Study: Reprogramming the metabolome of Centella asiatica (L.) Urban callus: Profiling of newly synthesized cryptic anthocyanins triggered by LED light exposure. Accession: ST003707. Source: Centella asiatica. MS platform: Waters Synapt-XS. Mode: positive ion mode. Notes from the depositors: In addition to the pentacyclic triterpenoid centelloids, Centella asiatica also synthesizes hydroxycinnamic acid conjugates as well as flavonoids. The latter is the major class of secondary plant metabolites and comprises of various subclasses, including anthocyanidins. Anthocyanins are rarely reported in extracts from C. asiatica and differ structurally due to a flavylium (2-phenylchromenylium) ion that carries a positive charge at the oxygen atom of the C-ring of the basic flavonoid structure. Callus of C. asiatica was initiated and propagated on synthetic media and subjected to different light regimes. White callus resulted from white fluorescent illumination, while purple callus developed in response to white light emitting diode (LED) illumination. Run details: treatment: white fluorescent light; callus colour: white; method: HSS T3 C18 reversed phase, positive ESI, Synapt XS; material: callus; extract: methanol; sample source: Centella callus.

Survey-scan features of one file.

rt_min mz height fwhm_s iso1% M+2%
4.40 233.168 2.2e2 2 - -
4.42 171.166 2.8e2 7 - -
4.42 224.145 3.0e2 2 - -
4.43 197.111 2.6e2 6 - -
4.43 191.010 2.1e2 11 - -
4.44 354.311 2.0e2 4 - -
4.44 194.133 2.5e2 4 - -
4.46 280.120 3.7e2 2 - -
4.46 319.117 2.0e2 2 - -
4.47 461.167 3.6e2 2 - -
4.48 314.099 3.4e2 2 - -
4.49 928.289 2.2e2 1 - -
4.49 927.297 4.4e2 2 - -
4.49 208.075 3.9e2 12 - -
4.49 199.126 3.8e2 3 - -
4.49 361.141 2.6e2 2 - -
4.49 462.143 2.2e2 1 - -
4.49 224.154 2.2e2 1 - -
4.49 396.158 2.0e2 3 - -
4.50 907.319 4.1e2 1 - -
4.50 389.077 3.2e2 8 42 -
4.50 268.156 2.1e2 3 - -
4.51 319.122 3.4e2 2 - -
4.51 475.222 3.3e2 2 - -
4.51 159.043 2.0e2 5 - -
4.51 936.291 4.8e2 3 - -
4.51 627.204 2.3e2 1 - -
4.52 199.124 2.8e2 2 - -
4.52 335.090 2.4e2 3 - -
4.52 608.724 3.3e2 4 - -
4.52 937.279 2.0e2 3 - -
4.53 642.169 4.4e2 10 - -
4.53 589.267 2.1e2 1 - -
4.53 617.216 2.2e2 4 - -
4.54 259.103 2.8e2 4 - -
4.54 224.149 2.3e2 4 - -
4.54 453.177 3.1e2 11 45 -
4.54 357.185 2.2e2 2 - -
4.55 203.158 2.2e2 5 - -
4.55 936.272 4.6e2 3 - -
4.55 314.105 4.4e2 11 - -
4.55 361.141 3.2e2 2 - -
4.55 187.559 3.0e2 10 - -
4.55 316.115 2.2e2 2 - -
4.55 471.149 2.0e2 4 - -
4.56 454.244 5.5e2 3 - -
4.56 280.124 2.3e2 3 - -
4.56 189.055 2.2e2 3 - -
4.56 600.233 2.0e2 4 - -
4.56 613.208 2.0e2 5 46 -
4.57 927.302 6.2e2 4 - -
4.57 278.121 4.8e2 6 - -
4.57 340.112 1.9e2 3 - -
4.57 583.356 2.1e2 3 - -
4.57 233.073 2.1e2 5 - -
4.57 545.235 1.9e2 3 - -
4.57 361.147 2.4e2 2 - -
4.57 526.195 2.3e2 5 - -
4.57 617.223 2.1e2 1 55 -
4.58 268.156 3.6e2 2 - -
4.58 559.204 2.8e2 4 - -
4.58 425.112 2.3e2 2 - -
4.58 412.219 2.2e2 5 - -
4.58 389.076 3.7e2 5 - -
4.58 288.179 2.3e2 3 - -
4.58 633.186 2.2e2 7 - -
4.58 574.223 2.0e2 3 55 -
4.59 358.249 5.8e2 4 - -
4.59 526.205 2.8e2 2 - -
4.59 304.179 3.4e2 6 - -
4.59 187.556 2.4e2 3 - -
4.59 633.168 2.0e2 5 - -
4.60 250.087 5.4e2 12 - -
4.60 545.222 2.5e2 4 38 -
4.60 616.207 2.4e2 5 - -
4.60 334.095 2.2e2 6 - -
4.60 491.195 1.9e2 2 - -
4.60 475.224 5.8e2 5 - -
4.60 259.108 3.0e2 4 - -
4.60 453.185 3.0e2 4 - -
4.60 233.081 2.2e2 2 - -
4.60 574.237 2.2e2 1 - -
4.60 601.238 1.9e2 7 - -
4.60 908.353 3.3e2 9 - -
4.60 523.253 2.6e2 3 - -
4.60 208.072 2.0e2 2 - -
4.61 358.117 4.0e2 4 - -
4.61 908.319 3.3e2 3 - -
4.61 469.160 2.1e2 4 - -
4.61 319.119 4.8e2 12 - -
4.61 251.089 2.2e2 3 - -
4.62 247.153 5.0e2 5 - -
4.62 643.172 2.7e2 9 - -
4.62 908.374 2.1e2 2 - -
4.62 340.106 2.0e2 7 - -
4.62 574.231 2.8e2 3 - -
4.62 616.216 2.5e2 1 80 -
4.62 288.182 2.2e2 4 - -
4.62 476.222 2.0e2 3 - -
4.62 229.129 3.4e2 6 - -
4.62 469.151 2.6e2 11 - -
4.62 463.141 2.1e2 3 - -
4.63 617.215 3.3e2 7 - -
4.63 229.132 2.3e2 4 - -
4.63 384.179 2.1e2 2 - -
4.63 617.204 2.4e2 2 - -
4.63 929.304 2.3e2 3 - -
4.63 412.225 2.1e2 3 - -
4.63 127.050 4.0e2 10 - -
4.63 937.279 3.6e2 5 - -
4.63 642.157 3.2e2 2 - -
4.63 616.231 2.4e2 3 - -
4.63 633.183 2.2e2 4 - -
4.63 613.241 2.1e2 4 - -
4.64 268.154 4.4e2 10 - -
4.64 545.203 2.5e2 2 - -
4.64 613.216 2.2e2 7 41 -
4.64 435.158 2.0e2 4 - -
4.64 233.077 3.4e2 5 - -
4.64 321.090 2.8e2 4 - -
4.64 442.181 2.7e2 2 - -
4.65 259.105 4.5e2 8 - -
4.65 455.247 2.9e2 3 - -
4.65 590.254 2.2e2 2 - -
4.65 506.236 1.9e2 4 - -
4.65 159.044 2.8e2 8 - -
4.65 523.258 2.6e2 2 - -
4.65 507.178 2.3e2 7 - -
4.65 214.063 2.2e2 8 - -
4.65 755.292 2.1e2 3 - -
4.66 273.086 5.9e2 8 - -
4.66 937.279 3.8e2 1 32 -
4.66 425.111 3.6e2 6 - -
4.66 545.216 2.9e2 2 - -
4.66 357.189 2.8e2 6 - -
4.66 609.221 2.8e2 4 - -
4.66 412.220 2.2e2 5 - -
4.66 280.124 2.1e2 2 - -
4.66 618.223 1.9e2 3 - -
4.67 642.175 4.5e2 3 - -
4.67 189.057 2.8e2 7 - -
4.67 453.682 2.0e2 3 - -
4.67 375.127 2.0e2 6 - -
4.67 314.102 4.0e2 3 - -
4.67 321.095 2.5e2 2 - -
4.67 523.247 2.2e2 2 - -
4.67 315.102 2.1e2 4 - -
4.67 175.104 2.1e2 2 - -
4.67 481.156 5.8e2 9 - -
4.67 470.155 3.9e2 10 - -
4.68 642.166 4.7e2 3 - -
4.68 609.232 2.9e2 9 22 -
4.68 384.184 2.6e2 3 - -
4.68 908.375 2.0e2 3 - -
4.68 600.241 2.1e2 5 - -
4.68 633.172 1.9e2 3 37 -
4.68 426.235 1.9e2 5 - -
4.68 444.119 3.3e2 2 - -
4.68 526.191 3.1e2 2 - -
4.68 929.317 2.1e2 3 55 -
4.69 202.126 2.5e2 4 - -
4.69 314.107 3.6e2 2 31 -
4.69 442.180 2.8e2 2 - -
4.70 461.661 2.0e2 2 - -
4.71 389.078 3.1e2 8 - -
4.71 208.075 3.7e2 5 - -
4.71 187.558 2.5e2 3 - -
4.72 158.017 3.0e2 2 - -
4.72 280.124 2.5e2 2 - -
4.72 224.149 2.2e2 9 - -
4.72 194.137 1.9e2 3 - -
4.73 907.333 2.3e2 1 - -
4.73 314.110 2.1e2 2 - -
4.73 480.166 2.0e2 2 - -
4.74 521.256 2.0e2 4 - -
4.75 611.231 4.7e2 4 - -
4.75 319.114 2.0e2 1 - -
4.75 242.120 2.0e2 1 - -
4.75 314.163 2.3e2 4 - -
4.76 414.160 2.0e2 4 - -
4.76 171.167 2.7e2 2 - -
4.76 208.072 2.4e2 7 - -
4.77 308.200 2.2e2 4 - -
4.78 315.133 3.4e2 3 - -
4.78 224.150 3.4e2 5 - -
4.78 187.558 1.9e2 1 - -
4.79 200.008 3.1e2 8 - -
4.80 280.121 3.4e2 7 - -
4.81 187.144 2.4e2 4 - -
4.81 203.158 4.4e2 4 - -
4.82 207.068 2.1e2 4 - -
4.83 178.067 6.5e2 5 - -
4.84 213.143 4.5e2 4 - -
4.84 171.165 2.9e2 16 - -
4.86 254.109 2.4e2 3 - -
4.86 318.109 1.9e2 2 - -
4.87 174.145 2.0e2 3 - -
4.88 249.083 2.8e2 6 - -
4.88 384.151 3.3e2 3 - -
4.88 277.119 2.1e2 2 - -
